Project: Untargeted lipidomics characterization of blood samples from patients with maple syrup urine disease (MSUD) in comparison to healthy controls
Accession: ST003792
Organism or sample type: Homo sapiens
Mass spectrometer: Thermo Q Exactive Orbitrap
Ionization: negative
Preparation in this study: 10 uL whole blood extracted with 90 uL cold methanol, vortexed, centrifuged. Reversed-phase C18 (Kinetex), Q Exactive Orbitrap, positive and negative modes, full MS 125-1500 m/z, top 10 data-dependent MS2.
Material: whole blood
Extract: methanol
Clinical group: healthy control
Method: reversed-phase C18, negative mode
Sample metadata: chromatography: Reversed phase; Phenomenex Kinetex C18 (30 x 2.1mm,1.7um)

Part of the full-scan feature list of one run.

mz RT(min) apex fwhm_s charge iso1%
257.1150 0.06 7.6e3 4 - -
134.0460 0.06 8.7e3 8 - -
188.1286 0.07 9.4e3 7 - -
196.0722 0.07 8.9e3 8 - -
262.1311 0.07 7.9e3 3 - -
172.0508 0.08 9.6e3 2 - -
184.0618 0.08 9.0e3 8 - -
270.2523 0.08 7.5e3 6 - -
265.1673 0.09 9.9e3 5 - -
280.1306 0.09 8.4e3 4 - -
324.1932 0.10 9.2e3 4 - -
140.0342 0.10 8.0e3 4 - -
162.0772 0.10 7.2e3 2 - -
223.1338 0.10 8.8e3 5 - -
220.9134 0.10 8.3e3 6 - -
206.1125 0.11 9.7e3 2 - -
167.0454 0.11 8.5e3 6 - -
303.1827 0.11 7.7e3 3 - -
200.1732 0.12 1.1e4 6 - -
172.1416 0.12 8.7e3 3 - -
224.0276 0.12 8.6e3 4 - -
221.1212 0.12 8.3e3 4 - -
235.1451 0.13 8.9e3 6 - -
293.2126 0.13 7.8e3 3 - -
270.2159 0.13 7.4e3 4 - -
255.2471 0.14 9.0e3 3 - -
204.9035 0.14 8.7e3 2 - -
268.1669 0.14 7.0e3 3 - -
282.9579 0.14 1.0e4 7 - -
162.0480 0.14 1.0e4 5 - -
155.1068 0.14 8.5e3 4 - -
299.2594 0.14 7.1e3 2 - -
303.1459 0.14 7.0e3 3 - -
315.1823 0.15 1.1e4 4 - -
162.0551 0.15 8.9e3 3 - -
214.1891 0.16 7.9e3 4 - -
166.9742 0.19 1.9e5 6 - -
184.9849 0.21 1.7e5 4 - -
407.2081 0.23 2.7e5 5 - -
127.0501 0.23 1.8e5 5 - -
